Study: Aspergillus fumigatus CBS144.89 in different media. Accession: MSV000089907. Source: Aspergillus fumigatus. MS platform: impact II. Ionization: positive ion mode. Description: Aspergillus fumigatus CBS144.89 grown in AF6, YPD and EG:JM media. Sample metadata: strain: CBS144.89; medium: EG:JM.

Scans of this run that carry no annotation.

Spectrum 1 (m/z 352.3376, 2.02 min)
mz <- c(127.0886, 129.1025, 141.1036, 159.9608, 169.9836, 172.8569, 173.8608, 174.9980, 180.9899, 185.8873, 197.0217, 200.8666, 216.0741, 220.1142, 232.7645, 234.0579, 241.7830, 252.8673, 268.3168, 284.8417, 300.8502, 349.1800)
intensity <- c(4404, 2661, 4128, 2708, 3623, 6650, 3945, 2935, 3669, 3899, 2568, 3486, 3164, 2891, 2522, 2568, 2661, 2798, 3027, 2708, 2615, 10000)

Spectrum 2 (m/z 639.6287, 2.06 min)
mz <- c(119.0283, 127.0867, 133.0450, 171.1500, 185.0566, 194.9898, 241.2309, 245.2254, 277.1090, 295.2768, 309.2968, 310.2964, 311.3100, 312.3145, 313.2857, 314.3171, 329.3214, 330.3244, 332.3032, 344.9365, 371.3164, 507.3166)
intensity <- c(1036, 1909, 4944, 2351, 1100, 1353, 1442, 1113, 1125, 1681, 1100, 1555, 10000, 1378, 2554, 1113, 8813, 1959, 1176, 1138, 1353, 1024)

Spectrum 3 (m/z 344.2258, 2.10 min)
mz <- c(130.0588, 136.0558, 170.0546, 177.0172, 178.0256, 183.0833, 204.1172, 211.1039, 212.1244, 225.0645, 225.1207, 225.1552, 231.1063, 239.0778, 244.0962, 257.0870, 276.8936, 280.1140, 282.0830, 284.2986, 310.1114, 327.1339)
intensity <- c(10000, 3845, 6538, 3606, 3606, 6250, 3511, 6489, 4087, 4038, 6201, 4326, 9087, 4663, 4375, 3701, 7402, 4182, 5435, 3989, 3989, 3750)

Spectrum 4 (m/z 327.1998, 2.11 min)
mz <- c(135.9942, 166.0816, 174.9874, 176.9846, 183.0968, 190.0811, 221.0874, 227.0793, 245.0882, 250.9967, 279.0910, 280.1152, 281.1187, 283.1654, 285.2769, 296.2047, 310.1260, 311.3109, 324.1989, 324.2278, 325.2086, 325.2906)
intensity <- c(860, 616, 602, 935, 2030, 945, 930, 977, 860, 888, 2961, 10000, 1870, 625, 3887, 672, 644, 2162, 888, 789, 1081, 2542)

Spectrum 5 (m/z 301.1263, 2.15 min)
mz <- c(130.0589, 138.0132, 139.1166, 148.1072, 166.9404, 169.0703, 170.0549, 174.0165, 183.8628, 186.0965, 190.8686, 194.0932, 197.0662, 204.9375, 206.9483, 211.0842, 221.0666, 222.0747, 227.1987, 239.0775, 247.0828, 283.1048)
intensity <- c(9917, 1772, 1914, 1569, 1527, 3625, 10000, 1569, 1548, 1385, 1630, 1365, 1752, 1752, 1508, 5986, 1833, 2097, 1447, 5112, 4072, 2465)

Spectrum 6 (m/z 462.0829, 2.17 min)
mz <- c(127.0435, 184.0137, 195.0105, 215.0787, 221.0759, 226.0619, 229.0988, 233.0878, 238.1068, 243.0731, 244.0795, 251.0809, 254.0950, 256.1168, 261.0832, 262.0912, 272.9921, 273.9952, 280.9385, 281.0923, 288.9635, 329.1711)
intensity <- c(2219, 2952, 1853, 4438, 1982, 2500, 2607, 10000, 3188, 5972, 3362, 2371, 2435, 2866, 9482, 4656, 2026, 2629, 2047, 2393, 2047, 1962)

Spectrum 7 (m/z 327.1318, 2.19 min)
mz <- c(114.0368, 119.0438, 136.0699, 137.0715, 146.0542, 176.0653, 193.0908, 201.0414, 221.0878, 225.0865, 254.1156, 279.0911, 299.1373)
intensity <- c(468, 632, 10000, 719, 471, 451, 591, 410, 1844, 591, 2512, 2075, 499)

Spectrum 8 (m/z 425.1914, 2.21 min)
mz <- c(136.0697, 166.0813, 178.0826, 196.0912, 208.0937, 214.1028, 225.1202, 232.1146, 233.1159, 235.0496, 259.1416, 263.0471, 263.1359, 264.1246, 275.1346, 291.0416, 292.1159, 305.1473, 310.1271, 389.1691, 390.1735, 423.1749)
intensity <- c(1533, 5278, 1571, 2091, 2734, 2177, 1949, 8315, 1693, 2404, 2563, 4353, 6147, 3123, 1561, 3425, 4512, 8164, 2942, 10000, 1533, 1703)

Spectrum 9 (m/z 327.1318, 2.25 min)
mz <- c(121.0064, 121.0234, 121.0580, 133.9604, 136.0701, 154.9610, 160.0707, 168.1324, 176.0663, 180.9297, 185.9276, 193.0920, 201.0408, 206.0421, 207.0712, 212.9660, 221.0878, 229.1478, 253.9807, 254.1147, 279.0911, 280.0918)
intensity <- c(1361, 1118, 1227, 899, 10000, 826, 875, 778, 996, 936, 790, 1276, 1702, 778, 790, 1203, 3098, 1312, 972, 1665, 7861, 1823)

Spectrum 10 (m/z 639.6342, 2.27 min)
mz <- c(119.0290, 127.0895, 129.1045, 133.0442, 135.0245, 145.1000, 149.0397, 241.2316, 255.2442, 259.2423, 295.2796, 296.2840, 311.1649, 311.3091, 312.3140, 313.2901, 329.3219, 330.3267, 331.3293, 371.3139, 605.4229, 639.6315)
intensity <- c(2771, 1230, 1671, 3562, 2189, 1360, 2449, 1450, 1464, 1179, 2163, 1542, 1270, 10000, 2332, 1930, 7139, 2759, 1646, 1787, 1385, 1917)

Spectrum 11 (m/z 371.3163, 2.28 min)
mz <- c(129.0486, 133.0813, 165.0859, 179.1017, 188.0683, 198.0289, 207.0954, 215.9694, 227.1234, 228.1261, 240.0265, 240.0775, 241.1745, 244.0581, 244.9473, 246.0254, 259.1022, 260.9631, 311.3075, 315.0497, 364.1919, 368.3868)
intensity <- c(1310, 948, 958, 795, 967, 714, 813, 723, 10000, 1897, 777, 939, 795, 975, 813, 704, 885, 723, 741, 1156, 759, 1021)

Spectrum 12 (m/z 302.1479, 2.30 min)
mz <- c(143.0684, 144.0743, 146.0536, 146.0905, 158.0910, 159.0952, 168.0757, 169.0795, 170.0900, 175.0824, 185.1026, 196.0717, 211.0821, 213.1338, 214.1370, 235.0834, 237.0978, 239.0783, 259.1397, 283.1057, 284.1100, 285.2978)
intensity <- c(2452, 2791, 1638, 2214, 10000, 1241, 3872, 1897, 1331, 884, 973, 2910, 3743, 1033, 1281, 963, 933, 2373, 933, 3247, 1042, 854)

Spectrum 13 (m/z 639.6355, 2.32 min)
mz <- c(119.0295, 133.0436, 135.0237, 149.0388, 213.2005, 215.9664, 217.0930, 227.2157, 241.2329, 259.1107, 269.2655, 283.2786, 309.2968, 311.3108, 312.3128, 313.2917, 329.3221, 330.3236, 351.0692, 371.3130, 507.3128, 639.6284)
intensity <- c(3481, 3843, 1835, 1145, 2219, 1180, 1320, 1344, 1157, 1531, 1086, 1344, 1764, 9521, 3179, 1764, 10000, 3411, 1133, 1145, 1121, 1776)

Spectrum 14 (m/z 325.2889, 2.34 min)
mz <- c(136.0704, 174.9881, 175.0807, 180.9296, 183.0980, 187.1059, 190.0801, 193.0975, 196.9600, 197.0659, 209.1131, 221.0867, 243.0716, 247.2382, 262.0658, 264.1170, 279.0919, 279.1408, 280.0934, 285.2756, 297.1749, 325.2933)
intensity <- c(1848, 1653, 1102, 1053, 1824, 1003, 1359, 1224, 1102, 1041, 1702, 2900, 2094, 1298, 1212, 1738, 10000, 1885, 4395, 1604, 1053, 2986)

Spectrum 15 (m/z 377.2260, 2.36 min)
mz <- c(167.1110, 195.1180, 217.1521, 245.1818, 257.9796, 259.1136, 259.1629, 260.1655, 261.9732, 262.0029, 295.1628, 295.1957, 319.1708, 323.1948, 324.2001, 327.0268, 341.2063, 359.1774, 359.2182, 360.2188, 361.1406, 377.2269)
intensity <- c(608, 683, 659, 842, 1270, 698, 3584, 515, 884, 473, 809, 1189, 1141, 10000, 1725, 856, 2546, 587, 1791, 590, 991, 1827)

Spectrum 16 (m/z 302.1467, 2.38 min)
mz <- c(158.0912, 169.0817, 188.0659, 227.1959, 241.1509, 247.2398, 257.2435, 258.2487, 259.1426, 262.8553, 265.2506, 282.2026, 282.2766, 283.1049, 283.1733, 283.2592, 284.1069, 284.2657, 285.1196, 287.1694, 299.1004, 302.1475)
intensity <- c(2932, 4495, 2179, 3850, 1440, 1320, 4309, 1592, 1484, 1785, 1462, 1125, 4438, 10000, 1835, 4172, 1770, 1635, 4473, 1727, 1562, 1398)

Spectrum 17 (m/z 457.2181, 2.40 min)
mz <- c(164.1027, 166.0827, 178.0815, 182.0750, 211.1088, 233.8730, 240.0799, 252.0951, 252.9527, 255.1122, 260.8931, 267.1044, 273.1234, 275.1351, 282.0481, 310.0566, 310.1660, 324.2233, 337.1730, 341.2358, 373.1735, 421.1961)
intensity <- c(3135, 2727, 2791, 2225, 2947, 2289, 3259, 2383, 2257, 3386, 2539, 2695, 3135, 2759, 3071, 2383, 2413, 2319, 2759, 2539, 10000, 3542)

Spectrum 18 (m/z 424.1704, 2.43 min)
mz <- c(133.0436, 159.0868, 169.9978, 174.0724, 187.0818, 188.0665, 189.0707, 205.0920, 206.0918, 210.0871, 216.1089, 240.1096, 244.1054, 262.0932, 262.1160, 264.1221, 283.1071, 304.1269, 305.1331, 336.8627, 339.1983, 340.1264)
intensity <- c(599, 1005, 594, 658, 936, 10000, 1326, 3438, 572, 947, 1267, 1256, 1011, 556, 754, 898, 540, 1465, 513, 893, 679, 2006)

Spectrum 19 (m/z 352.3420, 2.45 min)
mz <- c(127.0881, 143.1194, 157.1359, 185.1681, 199.1829, 213.1978, 217.1939, 219.9711, 227.1967, 227.2159, 231.2091, 241.2310, 255.2473, 259.2431, 309.2950, 311.3115, 312.3151, 329.3222, 330.3251, 331.1263, 336.1936, 352.3379)
intensity <- c(1260, 2228, 2805, 1785, 2979, 2262, 1545, 1598, 1219, 2321, 2000, 2047, 1447, 1755, 2415, 10000, 2327, 8579, 2262, 1353, 1428, 1359)

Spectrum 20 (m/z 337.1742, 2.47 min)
mz <- c(112.0695, 114.0859, 126.0853, 127.0887, 128.1021, 144.0766, 146.0556, 160.0699, 165.0499, 176.0787, 178.0805, 179.0846, 188.0676, 198.0716, 200.8610, 205.1312, 208.8705, 213.1320, 224.0869, 226.0481, 295.1936, 313.2031)
intensity <- c(2029, 1198, 9614, 2922, 10000, 2220, 2683, 2365, 3674, 1246, 2349, 1373, 1630, 1357, 1246, 1821, 1150, 1198, 3674, 1182, 2220, 1677)

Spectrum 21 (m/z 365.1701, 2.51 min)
mz <- c(120.0743, 141.9668, 142.0816, 162.0862, 164.0653, 166.0810, 167.0853, 172.0919, 178.0827, 181.0929, 185.1232, 208.0921, 222.1083, 223.1139, 232.0947, 235.8356, 268.1150, 285.0159, 305.1466, 329.1486, 338.0687, 361.1733)
intensity <- c(756, 688, 1384, 1263, 4326, 4236, 718, 10000, 802, 787, 688, 2542, 3267, 908, 878, 916, 2722, 779, 1611, 2307, 1052, 923)

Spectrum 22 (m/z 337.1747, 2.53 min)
mz <- c(121.0596, 126.0863, 128.1011, 130.0582, 132.0390, 145.0422, 147.0373, 160.0706, 164.8670, 165.0517, 166.0563, 175.0830, 178.0806, 188.0673, 192.0966, 211.1370, 224.0861, 226.9828, 254.8672, 295.1906, 313.2045, 322.1724)
intensity <- c(1447, 2220, 4868, 2954, 1731, 1609, 3176, 6475, 1447, 1649, 1385, 1710, 10000, 1447, 1527, 1487, 3564, 1996, 1548, 2179, 1710, 1752)

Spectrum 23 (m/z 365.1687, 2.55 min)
mz <- c(112.0704, 130.0589, 140.9818, 141.9637, 152.0523, 162.0845, 166.0812, 172.0929, 178.0803, 179.1139, 185.1237, 208.0925, 222.1086, 223.0134, 228.0848, 250.9598, 257.1205, 272.9854, 290.0296, 305.1460, 329.1088, 329.1482)
intensity <- c(2174, 1176, 1740, 1288, 1337, 2013, 4363, 10000, 2141, 1272, 3188, 2271, 2754, 1545, 1337, 1449, 1208, 1482, 1353, 1321, 1208, 1498)

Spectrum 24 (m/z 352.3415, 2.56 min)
mz <- c(125.0734, 137.1252, 141.1030, 154.0685, 161.0901, 167.0794, 185.1166, 197.1222, 211.1392, 219.9704, 220.9542, 221.9691, 243.8206, 243.9684, 251.8802, 267.0479, 269.0419, 274.0295, 280.1315, 295.1910, 336.1933, 337.8633)
intensity <- c(3157, 2979, 3289, 10000, 3289, 4133, 3066, 5112, 9067, 3379, 3022, 7202, 3110, 4666, 3379, 4534, 3333, 3379, 7246, 6221, 7690, 3022)

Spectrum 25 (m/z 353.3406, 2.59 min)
mz <- c(125.1264, 127.0881, 143.1196, 157.1358, 171.1510, 185.1676, 189.1614, 199.1822, 213.1990, 219.9742, 227.2150, 231.2101, 241.2302, 245.2270, 255.2475, 259.2410, 281.2629, 309.2946, 311.3103, 312.3145, 329.3213, 330.3234)
intensity <- c(1129, 3582, 2140, 1670, 1799, 1334, 1334, 2080, 2280, 1086, 2194, 1437, 2593, 1372, 2356, 1826, 1659, 2783, 10000, 2961, 9829, 2134)

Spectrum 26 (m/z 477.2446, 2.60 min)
mz <- c(168.0069, 169.9984, 171.0469, 178.9932, 188.0678, 197.1239, 220.0935, 223.0596, 231.1097, 237.1564, 238.1035, 239.1065, 243.1284, 247.9516, 251.0887, 254.0971, 256.1143, 267.0803, 269.1263, 277.0677, 310.1567, 348.1809)
intensity <- c(1250, 1235, 1177, 1412, 1765, 3191, 1221, 2029, 2412, 1897, 10000, 2368, 2177, 1147, 1691, 1323, 3103, 1279, 1530, 1941, 2014, 1367)

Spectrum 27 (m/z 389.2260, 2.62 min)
mz <- c(149.0180, 168.0824, 168.9775, 169.9980, 194.0759, 197.1241, 206.9001, 223.0110, 225.1181, 227.0297, 230.1342, 243.1296, 244.9404, 254.0952, 259.0570, 263.9151, 266.9879, 298.9723, 307.1332, 311.1633, 319.1720, 347.1858)
intensity <- c(10000, 679, 721, 901, 700, 795, 732, 1039, 859, 710, 1357, 1771, 742, 1421, 700, 689, 859, 657, 668, 1357, 901, 891)

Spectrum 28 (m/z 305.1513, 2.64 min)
mz <- c(112.0704, 120.0779, 121.0801, 121.0954, 132.0751, 144.0746, 158.0885, 159.0856, 162.0867, 163.0895, 172.8569, 174.9373, 180.0965, 188.0645, 199.1194, 208.0918, 216.1435, 227.2003, 242.1261, 259.1485, 262.1534, 288.1322)
intensity <- c(5215, 2036, 2013, 1868, 1263, 4575, 1298, 1991, 10000, 1969, 1454, 1354, 1219, 1499, 1443, 6274, 1499, 1208, 2494, 1868, 1700, 1544)

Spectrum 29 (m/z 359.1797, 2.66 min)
mz <- c(158.0904, 159.0934, 213.1198, 256.0778, 261.0192, 265.1158, 279.0279, 293.0401, 316.0811, 318.9939, 321.0088, 322.0076, 322.1273, 323.1270, 325.2893, 326.2929, 339.2669, 340.1322, 343.1269, 357.1437, 357.2451, 359.1772)
intensity <- c(5337, 1692, 1918, 1780, 1278, 3157, 1454, 2318, 1466, 1254, 3748, 1266, 1241, 1630, 10000, 2368, 1428, 2018, 2056, 2720, 1868, 5288)

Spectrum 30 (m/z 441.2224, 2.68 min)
mz <- c(141.9534, 142.0019, 156.0735, 158.0906, 169.9958, 172.0553, 184.0140, 198.0277, 198.0875, 205.0923, 214.0826, 215.0776, 226.0603, 231.1087, 232.1122, 254.0930, 264.1219, 266.1693, 268.1075, 311.1724, 357.1786, 358.1803)
intensity <- c(5000, 6230, 5776, 4631, 6270, 5122, 6885, 6924, 6680, 6724, 4958, 6924, 8608, 8237, 6025, 5449, 6680, 4426, 4753, 8730, 10000, 4548)

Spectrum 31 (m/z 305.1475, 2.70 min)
mz <- c(112.0699, 120.0756, 129.0639, 134.0905, 144.0748, 146.0548, 146.0903, 159.0866, 162.0863, 163.0892, 180.0967, 208.0925, 209.0950, 213.1342, 242.1240, 259.1424, 262.1502, 288.1341, 303.2779)
intensity <- c(5000, 1099, 439, 1196, 3540, 457, 1119, 994, 10000, 1396, 1057, 7041, 748, 840, 509, 2465, 435, 439, 543)

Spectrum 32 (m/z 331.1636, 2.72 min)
mz <- c(120.0758, 138.1214, 170.9090, 171.1128, 176.0778, 181.9399, 183.0465, 183.1078, 184.1104, 188.0299, 193.9288, 196.1142, 200.9807, 213.9602, 223.1047, 231.8997, 239.0971, 242.0288, 295.1446, 295.1916, 300.1444, 331.1634)
intensity <- c(255, 255, 226, 211, 278, 236, 249, 2227, 450, 271, 220, 364, 255, 233, 249, 223, 268, 217, 217, 424, 491, 10000)

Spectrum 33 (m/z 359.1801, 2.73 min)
mz <- c(116.0456, 133.9222, 146.0463, 158.0909, 160.0915, 175.9794, 185.1048, 188.0863, 194.0237, 197.0081, 199.0839, 212.1017, 215.0775, 219.1222, 224.0911, 227.0809, 259.0049, 262.1023, 279.1179, 279.2157, 284.2636, 357.1442)
intensity <- c(6421, 2751, 3318, 10000, 2751, 4019, 3582, 2795, 3013, 3494, 3582, 3887, 3318, 8164, 3013, 3232, 2795, 3362, 3887, 5063, 2795, 2839)

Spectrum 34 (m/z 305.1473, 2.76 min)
mz <- c(112.0701, 120.0769, 134.0914, 135.0924, 144.0759, 145.0784, 146.0531, 146.0904, 159.0858, 160.0900, 162.0860, 163.0895, 172.8576, 188.0656, 208.0930, 209.0968, 212.0854, 213.1334, 227.1975, 259.1422, 260.1461, 303.2773)
intensity <- c(7036, 551, 746, 620, 3188, 956, 793, 583, 1229, 536, 10000, 835, 646, 599, 6509, 977, 1019, 1008, 1350, 3567, 698, 1749)

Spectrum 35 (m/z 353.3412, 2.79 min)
mz <- c(127.0884, 141.1049, 144.0394, 157.1351, 179.1385, 183.1434, 184.1483, 199.0831, 206.0234, 209.0979, 211.1406, 212.0777, 212.1451, 224.0640, 227.1961, 262.0242, 277.1638, 278.8899, 295.1926, 305.1591, 314.2021, 336.1958)
intensity <- c(2175, 1266, 2240, 1348, 1250, 3442, 1624, 1737, 1655, 1169, 10000, 1120, 1510, 1445, 2419, 1201, 6963, 1753, 1379, 1299, 1169, 1688)

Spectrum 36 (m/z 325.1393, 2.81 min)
mz <- c(118.0596, 121.0066, 130.0595, 131.0639, 136.0556, 137.0578, 143.0674, 144.0398, 144.0751, 160.0703, 172.0710, 173.0749, 178.0680, 190.0679, 190.0810, 191.0847, 199.1665, 202.0449, 210.0732, 275.1009, 279.0911, 280.0969)
intensity <- c(1121, 806, 10000, 511, 8110, 858, 1284, 577, 5420, 1042, 3350, 1022, 1508, 1395, 1416, 564, 642, 1035, 577, 537, 2502, 734)

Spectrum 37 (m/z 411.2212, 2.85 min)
mz <- c(164.1020, 169.9972, 186.0864, 187.0811, 188.0660, 198.0279, 212.0439, 212.1249, 213.1278, 226.0624, 230.1350, 231.1381, 238.1043, 254.0920, 257.0455, 267.1007, 278.1906, 281.1170, 323.1958, 323.2201, 324.1969, 353.1985)
intensity <- c(3279, 4949, 2185, 2041, 3586, 3093, 4661, 2927, 2083, 2886, 10000, 2620, 2268, 3669, 2124, 2515, 2103, 3774, 7710, 2722, 2454, 2227)

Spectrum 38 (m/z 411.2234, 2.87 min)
mz <- c(141.9544, 164.1020, 169.9969, 172.1279, 185.0133, 196.1280, 197.1293, 198.0040, 198.0315, 211.1121, 212.0448, 212.1241, 226.0653, 230.1341, 231.1366, 240.0757, 268.1064, 296.9945, 323.1940, 324.2017, 336.8582, 345.1491)
intensity <- c(1687, 3606, 3855, 2983, 1705, 2451, 1581, 1581, 1722, 2078, 2842, 1670, 1741, 3889, 1599, 3623, 2539, 1545, 10000, 3411, 2683, 1722)

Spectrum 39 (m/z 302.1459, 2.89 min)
mz <- c(142.1161, 158.0916, 196.0690, 205.0935, 208.0921, 227.1960, 247.2390, 257.2443, 258.2465, 259.1401, 262.8533, 265.2117, 265.2496, 266.2533, 282.2762, 283.1051, 283.2602, 284.1086, 284.2945, 285.1207, 288.1345, 302.1451)
intensity <- c(884, 2822, 848, 1130, 1483, 1514, 2458, 5059, 936, 884, 782, 798, 1703, 859, 4597, 10000, 3401, 2152, 1119, 1186, 807, 1089)

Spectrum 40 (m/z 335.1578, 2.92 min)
mz <- c(128.1023, 142.0807, 143.0849, 152.0648, 156.0743, 157.0982, 158.0737, 162.0858, 167.1474, 174.0860, 177.0799, 178.0826, 190.9739, 192.0975, 193.0987, 208.0905, 214.0483, 220.0909, 238.1031, 271.0983, 272.8730, 295.1908)
intensity <- c(643, 10000, 1713, 3208, 643, 861, 643, 1119, 861, 1356, 654, 1178, 683, 8555, 881, 1327, 663, 1505, 3396, 693, 743, 1495)

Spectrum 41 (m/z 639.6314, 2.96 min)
mz <- c(133.0457, 149.0399, 311.3096, 312.3122, 313.2935, 329.3237, 330.3245, 331.3259, 338.1886, 347.3317, 371.3139, 387.3086, 388.3116, 403.3392, 405.3209, 406.3243, 507.3138, 508.3171, 605.4273, 606.4335, 607.4266, 639.6305)
intensity <- c(103, 162, 565, 285, 124, 907, 253, 158, 123, 108, 557, 330, 115, 131, 257, 110, 299, 127, 324, 312, 164, 10000)

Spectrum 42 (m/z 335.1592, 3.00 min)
mz <- c(124.0702, 135.0858, 142.0812, 143.0875, 152.0653, 161.1254, 162.0870, 164.0659, 164.8676, 174.0882, 187.9660, 192.0972, 196.0921, 204.0716, 207.0279, 213.1336, 234.8920, 238.1042, 254.8619, 255.2280, 313.2038, 331.2097)
intensity <- c(1512, 1860, 7373, 1548, 2400, 1635, 1582, 7095, 1860, 1426, 1478, 10000, 1305, 1322, 1339, 1443, 1305, 3896, 1721, 1809, 2400, 1426)

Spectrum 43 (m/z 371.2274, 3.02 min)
mz <- c(129.0485, 133.0792, 147.0595, 165.0853, 177.1070, 215.9721, 220.0929, 221.1366, 226.0628, 227.1235, 232.0522, 240.0782, 260.8730, 266.9945, 279.0284, 283.1729, 310.1971, 318.1055, 329.1488, 363.2327, 368.2324, 371.2253)
intensity <- c(4402, 1416, 1857, 1649, 3506, 2026, 1675, 1285, 3779, 10000, 1234, 2285, 1403, 1169, 2208, 1818, 1428, 1350, 1350, 1792, 1545, 2117)

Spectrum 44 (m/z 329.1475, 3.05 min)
mz <- c(136.0704, 166.0810, 174.9869, 183.0973, 185.1108, 227.1940, 254.8637, 267.8976, 268.2682, 273.1794, 281.1023, 285.2764, 286.2809, 295.8920, 305.1469, 309.2243, 311.3123, 325.2901, 326.2926, 327.1051, 327.2494, 329.1507)
intensity <- c(10000, 2119, 5449, 2573, 1160, 1433, 3169, 1241, 1433, 3643, 1473, 9131, 1231, 1151, 1504, 1171, 1998, 3604, 2159, 2109, 1201, 1958)

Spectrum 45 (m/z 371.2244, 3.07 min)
mz <- c(126.9768, 129.1201, 168.0282, 169.9975, 199.9422, 202.9152, 210.1201, 211.0577, 212.0449, 220.0926, 221.0949, 221.8912, 225.0395, 236.0444, 238.1052, 238.8947, 249.9934, 255.0454, 261.0172, 264.1697, 269.0821, 368.3855)
intensity <- c(3965, 4675, 5327, 3906, 3787, 3845, 4497, 6035, 5029, 10000, 5620, 4319, 4143, 4614, 3787, 4143, 3906, 4023, 5146, 4143, 5918, 3965)

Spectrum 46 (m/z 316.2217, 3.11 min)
mz <- c(134.0527, 146.0560, 153.9626, 154.0734, 165.0194, 169.0118, 169.1122, 179.9833, 183.0856, 185.1248, 187.0773, 191.9347, 193.0461, 202.9877, 210.0773, 211.0609, 213.0636, 220.0655, 222.1073, 230.0328, 231.2090, 256.2602)
intensity <- c(1782, 6685, 2006, 1782, 1560, 2229, 1615, 1560, 1643, 1560, 2006, 2312, 1838, 1615, 2256, 2340, 1838, 1755, 1699, 1895, 1643, 10000)

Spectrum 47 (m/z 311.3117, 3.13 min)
mz <- c(141.9492, 143.9462, 144.0375, 147.1097, 149.0036, 163.0042, 164.8675, 165.8678, 168.8609, 168.9265, 170.0080, 171.1467, 182.1001, 198.9669, 205.1284, 208.0845, 210.8885, 213.1607, 227.8780, 232.0156, 256.2612, 277.2291)
intensity <- c(3350, 3257, 3303, 3120, 3210, 4082, 10000, 4128, 3164, 2844, 2981, 3533, 2891, 2751, 4724, 3303, 3440, 2798, 2935, 3350, 8760, 3164)

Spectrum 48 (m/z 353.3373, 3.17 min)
mz <- c(128.0913, 156.0760, 158.0929, 169.9507, 180.9937, 191.9937, 193.1283, 196.9496, 202.0933, 209.1227, 210.0802, 225.0394, 227.1966, 228.2014, 228.2221, 229.0945, 240.0107, 258.0547, 262.7977, 263.0410, 277.1653, 281.2028)
intensity <- c(6396, 6914, 7573, 4485, 4631, 7939, 9561, 6470, 5146, 8086, 4631, 6104, 10000, 7061, 4485, 5073, 4927, 5000, 4854, 4780, 7646, 7720)

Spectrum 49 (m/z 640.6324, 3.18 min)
mz <- c(119.0318, 127.0878, 133.0443, 135.0233, 149.0390, 156.0825, 157.1355, 171.1516, 185.1663, 194.1109, 213.1988, 219.1107, 227.2168, 241.2307, 295.2782, 309.2945, 311.3109, 312.3144, 329.3217, 330.3251, 363.0843, 605.4337)
intensity <- c(1534, 2416, 4431, 2922, 2004, 1328, 1752, 1570, 1232, 1486, 1498, 1486, 1340, 2017, 1740, 1135, 9927, 3430, 10000, 2935, 1256, 1691)

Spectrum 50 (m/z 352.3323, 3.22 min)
mz <- c(111.1115, 123.0498, 127.0866, 130.9946, 154.0675, 170.0746, 178.0451, 183.1446, 211.1374, 213.0403, 217.0935, 219.1085, 219.9718, 224.0672, 227.1959, 228.2013, 234.0625, 237.0560, 249.2543, 277.1643, 317.1265, 349.1739)
intensity <- c(4485, 5586, 4043, 3345, 2463, 3457, 5146, 2793, 4082, 3823, 10000, 3823, 4412, 4448, 6323, 3381, 2610, 2793, 3088, 3640, 2793, 2832)

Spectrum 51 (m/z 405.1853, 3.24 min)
mz <- c(149.0397, 149.9354, 152.0662, 155.9822, 158.0909, 168.0760, 184.0131, 188.0648, 192.9247, 197.1234, 205.0469, 212.0446, 214.0809, 225.0574, 231.1080, 243.0139, 247.1012, 257.1471, 283.2582, 341.1706, 343.6620, 359.1785)
intensity <- c(5278, 3787, 3149, 3916, 8682, 4553, 4170, 5151, 3235, 3958, 3701, 5063, 6001, 6299, 5830, 3618, 3235, 3276, 3149, 3701, 10000, 5659)

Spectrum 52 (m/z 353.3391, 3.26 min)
mz <- c(127.0883, 171.1507, 213.1994, 227.2152, 241.2316, 259.2419, 309.2952, 311.3105, 312.3137, 329.3217, 330.3239, 331.3240, 353.3416)
intensity <- c(751, 474, 483, 459, 639, 459, 1057, 9106, 1931, 10000, 3118, 422, 1111)

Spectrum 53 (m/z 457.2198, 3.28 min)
mz <- c(128.1010, 136.0695, 159.9630, 182.0767, 183.0784, 198.0306, 211.1412, 212.0445, 212.1244, 219.1088, 225.1177, 230.1344, 246.8583, 262.1048, 273.9977, 291.1691, 292.1719, 295.1663, 301.1549, 337.1757, 373.1734, 374.1794)
intensity <- c(10000, 3931, 3242, 8345, 4104, 3137, 6450, 4622, 6758, 6621, 4863, 7588, 2966, 3586, 2966, 4241, 5137, 4517, 3035, 8965, 4517, 4656)

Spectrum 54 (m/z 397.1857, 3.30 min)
mz <- c(141.9531, 142.0007, 154.0033, 168.0241, 186.1623, 198.0497, 201.1113, 205.0187, 211.1429, 214.8673, 218.1091, 233.0715, 253.9485, 256.2567, 280.0757, 291.0466, 297.8102, 309.1484, 311.1604, 312.1668, 333.2431, 359.2451)
intensity <- c(9199, 5913, 6714, 5474, 5254, 7080, 6494, 5181, 6860, 8613, 5986, 6279, 6206, 5400, 5767, 10000, 6426, 6279, 7739, 9053, 6353, 6353)

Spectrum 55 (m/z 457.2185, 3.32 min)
mz <- c(128.1007, 131.9249, 182.0760, 194.0872, 195.1319, 211.1423, 219.1092, 230.1349, 257.0132, 259.0230, 260.0937, 277.1541, 280.8673, 287.0259, 289.1128, 294.1294, 295.1634, 295.9838, 310.1581, 337.1744, 348.1756, 373.1761)
intensity <- c(10000, 2454, 2761, 2117, 2178, 3589, 4509, 5093, 2208, 2271, 2852, 3621, 2117, 2147, 2208, 2178, 2944, 2271, 2362, 7393, 2362, 5278)

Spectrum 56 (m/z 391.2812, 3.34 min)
mz <- c(129.0486, 147.0594, 149.0185, 167.0300, 168.0345, 211.1382, 223.0591, 241.1793, 259.1877, 275.1026, 275.1373, 309.1726, 310.1579, 311.1664, 312.1694, 313.1642, 314.9348, 336.1749, 347.1882, 347.9283, 351.1983, 371.2283)
intensity <- c(3169, 1472, 10000, 2534, 733, 1444, 935, 760, 1333, 628, 1152, 1019, 740, 1752, 1012, 3274, 844, 712, 642, 621, 963, 1152)

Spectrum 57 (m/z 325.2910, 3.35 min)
mz <- c(118.0799, 130.0594, 136.0560, 136.0696, 144.0396, 144.0757, 145.0780, 147.1135, 156.0701, 160.0710, 172.0706, 190.0816, 201.0414, 207.0071, 210.0756, 217.0942, 225.1566, 229.0700, 235.0251, 237.0806, 279.0901, 279.1814)
intensity <- c(958, 8164, 10000, 1837, 1903, 8003, 1194, 971, 1155, 1392, 2717, 5024, 3438, 1155, 1522, 1339, 1680, 1707, 1037, 1181, 5264, 1654)

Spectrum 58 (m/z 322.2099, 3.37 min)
mz <- c(130.0586, 136.0558, 144.0752, 151.0899, 172.0700, 172.9704, 183.0968, 190.0815, 191.0854, 208.0925, 255.1300, 267.2668, 277.1523, 278.1565, 279.0901, 285.2762, 289.1989, 307.2090, 319.1260, 319.1602, 319.2212, 320.1959)
intensity <- c(2020, 4419, 659, 702, 3572, 604, 1050, 10000, 873, 1501, 616, 824, 2937, 653, 3772, 4670, 1251, 610, 732, 818, 677, 610)

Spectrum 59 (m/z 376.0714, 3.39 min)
mz <- c(123.0381, 158.0548, 167.1157, 171.1076, 195.1062, 195.9697, 206.8519, 213.9630, 225.0417, 232.8259, 245.0892, 249.1563, 273.0913, 277.1510, 293.1249, 295.1643, 295.1914, 317.1590, 319.1184, 321.8706, 331.0720, 339.0795)
intensity <- c(1537, 2161, 1715, 1759, 3252, 1581, 1737, 2272, 1871, 1604, 1693, 2139, 2072, 10000, 1626, 1982, 2983, 1559, 1693, 1604, 5635, 2227)

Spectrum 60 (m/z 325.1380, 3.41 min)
mz <- c(136.0566, 172.0706, 174.9879, 183.0968, 183.1450, 190.0817, 210.0753, 211.1400, 259.2404, 277.1523, 279.0903, 280.0977, 281.1439, 285.2764, 286.2792, 287.0629, 289.2002, 307.2092, 311.3074, 321.1806, 322.3054, 323.1599)
intensity <- c(1736, 5851, 3620, 4736, 3743, 7634, 1252, 3720, 1071, 3056, 7827, 1534, 1082, 10000, 2131, 1127, 1297, 2187, 1443, 1049, 1094, 5909)

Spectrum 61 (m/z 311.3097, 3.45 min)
mz <- c(142.1163, 213.9693, 221.0598, 250.8937, 254.2455, 256.2614, 265.1018, 267.0544, 268.0604, 268.8623, 272.8748, 275.1970, 279.2293, 280.2342, 285.0641, 285.1289, 290.8849, 292.2265, 308.1370, 308.8955, 309.1278, 311.3111)
intensity <- c(3191, 2104, 2151, 2009, 2057, 5366, 2837, 2104, 2034, 2104, 2600, 3665, 10000, 3640, 2411, 2009, 2576, 2128, 2175, 2104, 2766, 2435)

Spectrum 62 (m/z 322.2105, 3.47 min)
mz <- c(136.0580, 137.0012, 144.0745, 163.9257, 172.0710, 182.9934, 190.9250, 197.0303, 201.0430, 203.0014, 203.0504, 216.9857, 218.0765, 220.1399, 235.1064, 242.9306, 247.1190, 251.0397, 258.0721, 261.1197, 279.0900, 280.0950)
intensity <- c(4021, 2292, 4685, 3455, 3022, 2192, 2126, 2292, 3555, 2126, 2590, 2458, 2260, 2891, 2292, 2126, 2159, 2026, 2292, 4485, 10000, 2659)

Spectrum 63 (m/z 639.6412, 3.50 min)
mz <- c(149.0397, 211.1386, 233.1217, 277.1486, 311.3110, 312.3161, 313.2913, 329.3223, 330.3215, 371.3163, 372.3183, 385.3314, 387.3125, 398.0361, 403.3451, 405.3183, 406.8736, 507.3180, 508.3228, 605.4291, 606.4315, 608.4283)
intensity <- c(2615, 7968, 1750, 2032, 9817, 2433, 2775, 10000, 3200, 3722, 1952, 1992, 3200, 1649, 1529, 2313, 1891, 4486, 1609, 5372, 2615, 1771)
